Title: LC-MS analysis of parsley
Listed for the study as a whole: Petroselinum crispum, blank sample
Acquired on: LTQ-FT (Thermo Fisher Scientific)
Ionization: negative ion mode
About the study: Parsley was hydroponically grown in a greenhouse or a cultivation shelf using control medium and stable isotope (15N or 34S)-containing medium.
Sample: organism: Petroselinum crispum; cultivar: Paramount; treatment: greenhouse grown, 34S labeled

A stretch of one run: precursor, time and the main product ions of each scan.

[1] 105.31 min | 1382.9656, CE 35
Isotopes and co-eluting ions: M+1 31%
712.411	14
1000.278	24
1075.772	16
1121.280	14
1140.743	19
1205.851	100
1210.201	18
1227.829	14
1236.166	64
1261.747	33
1287.468	21
1292.307	39
1295.843	20
1299.938	17
1308.214	27
1335.842	35
1338.956	55
1354.651	27
1359.952	26
1362.961	44
1364.185	38
1367.237	19

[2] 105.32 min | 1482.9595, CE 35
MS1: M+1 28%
932.750	11
988.920	12
1020.909	10
1044.563	17
1190.075	11
1206.089	9
1250.196	7
1261.872	25
1305.877	100
1314.827	13
1336.130	34
1345.370	14
1348.196	11
1358.514	22
1372.938	11
1391.853	13
1395.371	16
1407.147	13
1408.050	9
1424.270	15
1425.834	11
1436.298	37

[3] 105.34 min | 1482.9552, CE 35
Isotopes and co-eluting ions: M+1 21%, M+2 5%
1096.597	64
1202.591	100
1376.462	32

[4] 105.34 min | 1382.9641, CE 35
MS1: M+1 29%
1311.072	100
1361.131	36

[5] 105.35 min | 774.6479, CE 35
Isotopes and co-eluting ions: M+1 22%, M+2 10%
596.707	39
668.003	9
686.676	11
687.904	14
700.261	26
702.226	80
709.424	13
715.412	31
716.503	19
720.421	68
734.138	11
737.910	20
739.540	100
743.864	14
744.648	12
747.009	34
753.216	7
754.207	17
755.188	23
759.320	17
766.958	16

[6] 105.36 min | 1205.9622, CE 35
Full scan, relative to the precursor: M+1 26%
744.024	32
843.661	6
1134.115	14
1185.851	100
1189.831	26

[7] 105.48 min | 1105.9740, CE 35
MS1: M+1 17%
644.178	4
744.145	3
794.061	3
873.919	3
875.824	2
893.978	4
1065.903	8
1085.894	100
1086.948	5

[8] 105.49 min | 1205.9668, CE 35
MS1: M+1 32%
724.143	8
875.944	6
930.558	18
946.327	10
954.109	7
994.088	17
1042.018	6
1159.330	4
1159.936	11
1165.877	13
1185.759	100

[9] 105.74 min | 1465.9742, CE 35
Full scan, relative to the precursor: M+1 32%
1106.062	47
1410.987	100

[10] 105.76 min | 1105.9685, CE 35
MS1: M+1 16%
381.086	3
603.600	4
873.696	5
893.975	9
975.552	5
1065.913	7
1085.981	100
1086.987	4

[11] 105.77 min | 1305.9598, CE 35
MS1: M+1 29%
743.957	57
1159.579	18
1232.563	11
1262.145	16
1265.654	28
1285.885	100

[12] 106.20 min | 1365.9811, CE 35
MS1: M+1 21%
1345.776	100

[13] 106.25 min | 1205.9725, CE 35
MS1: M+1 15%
544.165	10
743.990	22
844.077	4
870.387	8
875.701	16
955.730	10
1011.513	16
1115.096	4
1176.194	16
1185.954	100
